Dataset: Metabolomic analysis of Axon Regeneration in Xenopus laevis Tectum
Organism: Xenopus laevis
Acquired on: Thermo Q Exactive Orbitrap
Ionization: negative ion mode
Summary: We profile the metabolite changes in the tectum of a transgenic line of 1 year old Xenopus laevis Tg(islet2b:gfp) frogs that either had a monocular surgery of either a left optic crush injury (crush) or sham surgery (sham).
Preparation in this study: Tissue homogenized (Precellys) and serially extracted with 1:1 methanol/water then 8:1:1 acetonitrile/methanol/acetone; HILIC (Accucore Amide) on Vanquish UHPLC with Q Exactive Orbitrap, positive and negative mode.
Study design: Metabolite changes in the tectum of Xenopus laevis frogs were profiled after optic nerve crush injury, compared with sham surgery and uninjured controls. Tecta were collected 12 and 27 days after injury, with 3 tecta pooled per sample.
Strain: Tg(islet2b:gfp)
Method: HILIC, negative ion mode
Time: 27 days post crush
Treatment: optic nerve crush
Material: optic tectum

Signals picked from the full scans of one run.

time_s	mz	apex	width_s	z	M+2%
94	247.8903	2.8e3	20	-	-
94	157.8622	2.1e3	19	-	-
94	255.8818	1.8e3	34	-	-
95	178.8149	1.8e4	9	-	-
95	224.8033	1.0e4	7	-	-
95	316.9482	9.5e3	10	-	-
95	179.8633	5.8e3	20	-	-
95	384.9360	5.2e3	10	-	-
95	141.8672	4.8e3	9	-	-
95	117.0183	2.9e3	20	-	-
95	145.9409	2.5e3	13	-	-
95	313.7366	1.8e3	4	-	-
96	158.8700	6.6e3	4	-	-
97	82.9707	3.5e4	4	-	-
97	107.9927	1.7e4	4	-	-
97	87.7176	2.5e3	10	-	-
97	212.8344	2.0e3	10	-	-
97	243.7552	1.8e3	7	-	-
98	146.9378	1.5e4	9	-	-
98	166.8325	1.4e4	9	-	-
98	255.8223	1.0e4	8	-	-
98	156.0558	3.2e3	8	-	-
98	161.8491	2.5e3	22	-	-
98	107.9847	2.4e3	12	-	-
98	245.9474	2.3e3	10	-	-
99	180.9725	3.9e4	9	-	-
99	128.9586	3.3e4	4	-	-
99	138.0046	1.4e4	14	-	-
99	132.8695	1.3e4	12	-	-
99	257.8194	1.2e4	9	-	-
99	129.9749	1.2e4	5	-	-
99	196.9466	1.1e4	5	-	-
99	186.0014	1.0e4	9	-	-
99	232.7638	1.0e4	9	-	-
99	264.9347	7.9e3	10	-	-
99	422.2306	7.6e3	9	-	-
99	325.1847	7.5e3	5	-	-
99	215.8682	6.2e3	19	-	-
99	128.8771	5.4e3	10	-	-
99	104.9527	5.1e3	15	-	-
99	336.8593	4.9e3	13	-	-
99	311.1691	4.8e3	4	-	-
99	84.9500	4.7e3	10	-	-
99	225.8972	4.3e3	12	-	-
99	172.0838	4.0e3	6	-	-
99	306.7727	3.4e3	10	-	-
99	400.9100	3.2e3	7	-	-
99	178.9037	3.0e3	9	-	-
99	182.8995	3.0e3	13	-	-
99	182.8100	3.0e3	7	-	-
99	239.7604	2.9e3	10	-	-
99	94.9239	2.8e3	15	-	-
99	105.0182	2.4e3	20	-	-
99	124.9540	2.4e3	8	-	-
99	317.8015	2.3e3	10	-	-
99	190.9967	2.0e3	122	-	-
99	144.9226	1.9e3	13	-	-
99	89.0232	1.9e3	10	-	-
99	789.4656	1.8e3	13	-	-
99	88.0028	1.8e3	9	-	-
100	68.9944	2.0e4	8	-	-
100	148.9517	6.0e3	13	-	-
101	144.9909	1.6e4	46	-	-
101	169.8344	6.1e3	26	-	-
102	167.8360	2.4e4	10	-	-
105	193.8151	1.7e4	4	-	-
106	173.0844	6.2e3	8	-	-
107	107.9927	2.0e4	9	-	-
107	144.9909	1.6e4	7	-	-
107	171.8313	8.8e3	80	-	-
109	68.9945	2.7e4	8	-	-
109	168.9886	1.8e4	27	-	-
109	156.0556	3.9e3	8	-	-
109	288.0880	2.3e3	16	-	-
110	196.8109	8.7e3	7	-	-
110	255.7707	1.9e3	12	-	-
110	595.3259	1.9e3	13	-	-
111	305.9635	4.3e4	14	1	-
111	180.8991	4.0e4	6	-	-
111	123.9010	3.7e4	14	-	-
111	158.8459	3.6e4	6	-	-
111	180.9725	3.2e4	4	-	-
111	82.9707	3.0e4	4	-	-
111	128.9586	2.4e4	5	-	-
111	186.1031	2.2e4	7	1	-
111	178.8149	2.0e4	14	-	-
111	248.9606	1.9e4	5	-	-
111	146.9378	1.7e4	4	-	-
111	189.9311	1.6e4	4	-	-
111	191.0000	1.6e4	14	-	-
111	166.8325	1.5e4	5	-	-
111	176.8167	1.4e4	12	-	-
111	182.8961	1.3e4	6	-	-
111	309.9587	1.3e4	15	-	-
111	257.8194	1.3e4	6	-	-
111	255.8223	1.2e4	7	-	-
111	224.8035	1.2e4	21	-	-
111	161.8417	1.1e4	7	-	-
111	316.9482	1.1e4	4	-	-
111	173.0844	1.0e4	9	-	-
111	192.9284	8.2e3	13	-	-
111	126.8800	7.6e3	5	-	-
111	129.9748	7.6e3	5	-	-
111	214.8797	7.3e3	6	-	-
111	264.9347	6.5e3	5	-	-
111	336.8592	5.4e3	10	-	-
111	234.7614	5.3e3	6	-	-
111	229.7909	5.2e3	14	-	-
111	128.8771	5.2e3	5	-	-
111	384.9359	5.1e3	6	-	-
111	332.9223	5.0e3	14	-	-
111	170.9435	3.8e3	10	-	-
111	141.8671	3.7e3	4	-	-
111	154.9228	3.6e3	6	-	-
111	225.8971	3.5e3	6	-	-
111	168.8748	3.0e3	13	-	-
111	146.9650	3.0e3	12	-	-
111	400.9097	2.7e3	10	-	-
111	182.8995	2.7e3	14	-	-
111	269.7463	2.6e3	13	-	-
111	236.7590	2.4e3	10	-	-
111	90.9929	2.2e3	8	-	-
111	315.7344	2.1e3	35	-	-
111	172.0931	2.0e3	5	-	-
111	260.9165	1.9e3	13	-	-
112	193.8151	2.7e4	6	-	-
112	352.0730	2.2e4	13	-	-
112	105.9593	1.9e4	29	-	-
112	84.9894	1.1e4	10	-	-
112	148.9517	9.2e3	12	-	-
112	172.0911	7.1e3	8	-	-
112	230.7662	6.4e3	14	-	-
112	188.8608	4.1e3	4	-	-
112	238.9317	3.5e3	12	-	-
112	326.9037	3.2e3	9	-	-
112	452.9236	2.8e3	25	-	-
112	257.9192	2.6e3	16	-	-
112	161.8750	2.6e3	15	-	-
112	216.8768	2.5e3	13	-	-
112	335.8622	2.4e3	17	-	-
112	87.7148	2.3e3	10	-	-
112	112.9966	2.1e3	30	-	-
112	384.1609	2.0e3	10	-	-
112	135.9119	2.0e3	9	-	-
112	335.9924	1.9e3	10	-	-
112	197.9628	1.9e3	9	-	-
112	183.8478	1.9e3	18	-	-
112	116.9275	1.8e3	16	-	-
113	789.4563	2.8e3	29	-	-
113	87.7187	2.0e3	14	-	-
114	197.8021	2.6e3	13	-	-
115	107.9927	3.6e4	4	-	-
115	102.9557	1.7e4	5	-	-
115	118.0135	8.8e3	5	-	-
115	169.8732	6.3e3	5	-	-
115	181.8602	5.9e3	9	-	-
115	118.9297	3.8e3	12	-	-
116	170.8702	4.3e4	14	-	-
116	142.8957	3.2e4	24	-	-
116	172.8672	2.5e4	15	-	-
116	82.9529	1.9e4	6	-	-
116	144.9909	1.8e4	5	-	-
116	231.9316	1.2e4	8	-	-
116	163.8388	1.1e4	14	-	-
116	235.9261	9.3e3	6	-	-
116	258.9161	9.2e3	8	-	-
116	112.9866	9.1e3	4	-	-
116	196.9466	8.6e3	6	-	-
116	188.9326	4.6e3	13	-	-
116	171.8703	4.6e3	8	-	-
116	326.8303	4.5e3	10	-	-
116	238.8582	4.2e3	15	-	-
116	174.8643	4.2e3	8	-	-
116	316.8014	4.1e3	13	-	-
116	318.7985	3.4e3	6	-	-
116	181.8992	3.2e3	5	-	-
116	249.9422	2.9e3	10	-	-
116	112.9969	2.7e3	6	-	-
116	245.9474	2.7e3	18	-	-
116	498.7845	2.2e3	12	-	-
116	87.7177	2.0e3	16	-	-
116	247.8505	1.9e3	44	-	-
117	307.9610	4.1e4	14	-	-
117	180.8991	3.7e4	5	-	-
117	68.9944	3.5e4	6	-	-
117	227.7937	3.2e4	15	1	-
117	193.8151	2.9e4	7	-	-
117	164.0041	2.8e4	37	-	-
117	159.8686	2.5e4	23	-	-
117	186.1031	2.1e4	14	-	-
117	169.8328	2.0e4	117	-	-
117	191.8546	1.1e4	7	-	-
117	185.8651	7.3e3	6	-	-
117	180.8780	5.6e3	5	-	-
117	146.8910	4.8e3	24	-	-
117	267.7483	4.2e3	7	-	-
117	316.7267	4.1e3	15	-	-
117	233.8274	4.0e3	20	-	-
117	159.8779	3.5e3	6	-	-
117	311.1691	3.2e3	7	-	-
117	265.8512	3.0e3	9	-	-
117	253.7728	2.5e3	9	-	-
117	145.9408	2.5e3	10	-	-
117	141.8941	2.0e3	10	-	-
117	311.9558	1.9e3	16	-	-
118	157.8704	3.6e4	51	-	-
118	167.8360	2.4e4	26	-	-
118	105.9593	2.0e4	20	-	-
118	194.9882	1.6e4	39	-	-
118	138.0047	1.5e4	29	-	-
118	244.8069	1.5e4	18	-	-
118	179.8617	1.4e4	70	-	-
118	312.7316	1.4e4	14	-	-
118	246.8051	1.2e4	15	-	-
118	314.7293	9.6e3	17	-	-
118	158.8701	9.0e3	38	-	-
118	98.9056	8.9e3	27	-	-
118	172.0912	5.9e3	9	-	-
118	100.9038	4.9e3	22	-	-
118	87.7197	1.8e3	23	-	-
119	189.8576	4.5e4	3	-	-
119	197.9226	2.8e3	30	-	-
119	408.1795	2.2e3	44	-	-
119	190.8425	1.9e3	51	-	-
119	789.4906	1.8e3	8	-	-
122	187.8607	3.4e4	8	-	-
123	87.7196	2.2e3	13	-	-
124	193.8151	2.6e4	4	-	-
124	128.9586	2.5e4	7	-	-
124	146.9378	1.5e4	4	-	-
124	189.9311	1.5e4	4	-	-
124	182.8961	1.1e4	3	-	-
124	129.9748	9.7e3	4	-	-
124	192.9284	7.6e3	4	-	-
124	234.7615	5.5e3	4	-	-
124	117.0183	3.6e3	13	-	-
124	197.8022	2.9e3	18	-	-
124	143.8642	2.1e3	9	-	-
125	112.9867	9.5e3	6	-	-
125	310.7336	8.3e3	40	-	-
125	102.9557	8.1e3	5	-	-
125	248.8025	5.1e3	38	-	-
125	102.9009	1.9e3	38	-	-
126	112.9720	2.1e3	12	-	-
126	112.9893	1.9e3	14	-	-
127	208.9875	7.8e3	17	-	-
129	158.8459	4.6e4	6	-	-
129	193.8151	4.5e4	7	-	-
129	128.9586	4.4e4	4	-	-
129	172.8672	3.5e4	6	-	-
129	142.8957	3.3e4	12	-	-
129	248.9606	2.8e4	5	-	-
129	146.9378	2.5e4	5	-	-
129	189.9311	2.3e4	5	-	-
129	182.8962	1.7e4	5	-	-
129	235.9261	1.6e4	5	-	-
129	173.0844	1.6e4	4	-	-
129	316.9483	1.5e4	5	-	-
129	191.8547	1.4e4	6	-	-
129	196.9466	1.4e4	4	-	-
129	126.8800	1.3e4	5	-	-
129	264.9347	1.2e4	4	-	-
129	179.9022	1.2e4	6	-	-
129	192.9284	1.1e4	3	-	-
129	185.8652	9.5e3	6	-	-
129	232.7639	8.7e3	4	-	-
129	332.9223	8.2e3	6	-	-
129	214.8797	8.1e3	5	-	-
129	300.0969	7.3e3	29	-	-
129	306.9669	7.3e3	8	-	-
129	156.0558	7.2e3	4	-	-
129	128.8771	6.4e3	9	-	-
129	188.9327	6.3e3	5	-	-
129	170.9436	5.9e3	5	-	-
129	119.9459	5.4e3	10	-	-
129	194.9239	5.0e3	8	-	-
129	277.1310	5.0e3	5	-	-
129	207.9183	4.8e3	5	-	-
129	91.0008	4.7e3	12	-	-
129	159.8780	4.6e3	13	-	-
129	141.8672	4.1e3	13	-	-
129	159.8444	4.0e3	7	-	-
129	178.9037	3.6e3	10	-	-
129	162.8654	3.6e3	8	-	-
129	264.1357	3.6e3	12	-	-
129	146.9651	3.4e3	8	-	-
129	162.8344	3.3e3	5	-	-
129	195.8049	3.2e3	8	-	-
129	182.8100	3.0e3	7	-	-
129	181.8993	3.0e3	17	-	-
129	239.7604	2.9e3	19	-	-
129	297.1533	2.9e3	13	-	-
129	214.8326	2.7e3	15	-	-
129	107.9846	2.7e3	14	-	-
129	236.0807	2.5e3	15	-	-
129	90.9935	2.4e3	16	-	-
129	135.9119	2.3e3	17	-	-
129	279.0560	2.3e3	35	-	-
129	170.8719	2.1e3	3	-	-
129	161.8644	1.9e3	21	-	-
129	141.8941	1.8e3	8	-	-
131	164.0041	2.5e4	13	-	-
131	87.7206	2.0e3	28	-	-
132	186.1031	3.4e4	14	-	-
132	198.8080	2.3e4	16	-	-
132	194.9882	1.9e4	14	-	-
132	196.8110	1.6e4	19	-	-
132	172.0911	9.0e3	7	1	-
132	259.8165	7.4e3	7	-	-
132	180.8115	6.7e3	7	-	-
132	210.8837	6.6e3	37	-	-
132	594.3227	6.0e3	26	-	-
132	213.9823	6.0e3	93	-	-
132	215.1381	5.8e3	8	-	-
132	387.0785	5.2e3	10	-	-
132	232.1091	4.9e3	12	-	-
132	197.8123	4.4e3	8	-	-
132	321.1031	4.3e3	6	-	-
132	288.0883	3.6e3	7	-	-
132	263.1152	3.1e3	6	-	-
132	423.2077	3.0e3	28	-	-
132	189.8919	2.8e3	17	-	-
132	238.0930	2.6e3	12	-	-
132	384.1610	2.6e3	16	-	-
132	789.4739	2.4e3	15	-	-
132	126.9040	2.2e3	24	-	-
133	68.9944	2.6e4	4	-	-
133	180.8991	1.1e4	10	-	-
133	180.8778	2.9e3	9	-	-
134	200.8714	2.9e3	16	-	-
135	164.0041	1.9e4	20	-	-
135	181.8604	7.5e3	27	-	-
135	98.9056	6.8e3	14	-	-
135	194.8552	5.4e3	88	-	-
135	173.8283	3.9e3	87	-	-
135	231.0709	2.8e3	21	-	-
136	82.9529	4.1e4	12	-	-
136	128.9586	3.4e4	6	-	-
136	132.8640	9.5e3	13	-	-
136	92.9268	3.2e3	15	-	-
136	197.9628	2.9e3	9	-	-
138	187.8606	3.6e4	7	-	-
138	139.0010	3.2e4	6	-	-
138	224.9826	1.7e4	17	-	-
138	148.9517	1.7e4	5	-	-
138	171.8299	5.2e3	64	-	-
138	180.8780	3.5e3	7	-	-
138	197.8131	2.9e3	7	-	-
138	131.0352	2.0e3	7	-	-
140	98.9056	4.8e3	5	-	-
141	193.8151	2.5e4	6	-	-
141	84.9499	2.0e4	21	-	-
141	102.9557	8.8e3	4	-	-
141	112.9824	8.1e3	5	-	-
142	141.8940	2.0e3	8	-	-
144	68.9945	3.3e4	20	-	-
144	123.9010	2.9e4	7	-	-
144	142.8957	1.8e4	5	-	-
144	262.9763	1.2e4	75	-	-
144	245.9889	4.4e3	24	-	-
144	180.8779	3.9e3	14	-	-
145	144.9909	1.7e4	6	-	-
145	172.0833	5.6e3	7	-	-
145	368.0843	3.6e3	8	-	-
145	288.0879	2.7e3	7	-	-
145	419.0847	1.8e3	15	-	-
146	193.8151	4.2e4	6	-	-
146	139.0010	3.0e4	6	-	-
146	173.0844	1.2e4	10	-	-
146	224.8034	1.0e4	15	-	-
146	132.8636	5.7e3	5	-	-
146	98.9056	5.2e3	6	-	-
146	172.0838	3.5e3	7	-	-
147	159.8686	2.2e4	14	-	-
147	84.9894	1.5e4	12	-	-
147	148.9517	1.3e4	12	-	-
147	137.0082	1.3e4	4	-	-
147	301.1003	2.1e3	14	-	-
147	87.7242	2.1e3	4	-	-
147	322.0483	1.9e3	7	-	-
148	123.9010	3.1e4	6	-	-
148	194.9882	1.9e4	15	-	-
148	189.8918	2.3e3	20	-	-
149	87.7228	2.6e3	25	-	-
151	142.8958	2.9e4	7	-	-
151	259.8166	5.7e3	13	-	-
151	119.9459	5.1e3	7	-	-
151	246.1249	4.9e3	13	-	-
151	92.9269	4.5e3	7	-	-
151	104.9528	4.4e3	7	-	-
151	249.0995	4.2e3	13	-	-
151	188.9327	4.1e3	7	-	-
151	141.8672	4.0e3	6	-	-
151	297.1533	3.4e3	7	-	-
151	288.0875	3.1e3	7	-	-
151	172.9407	3.0e3	7	-	-
151	267.9532	2.6e3	8	-	-
151	199.7995	2.5e3	19	-	-
151	87.7164	2.3e3	8	-	-
151	236.0807	2.3e3	7	-	-
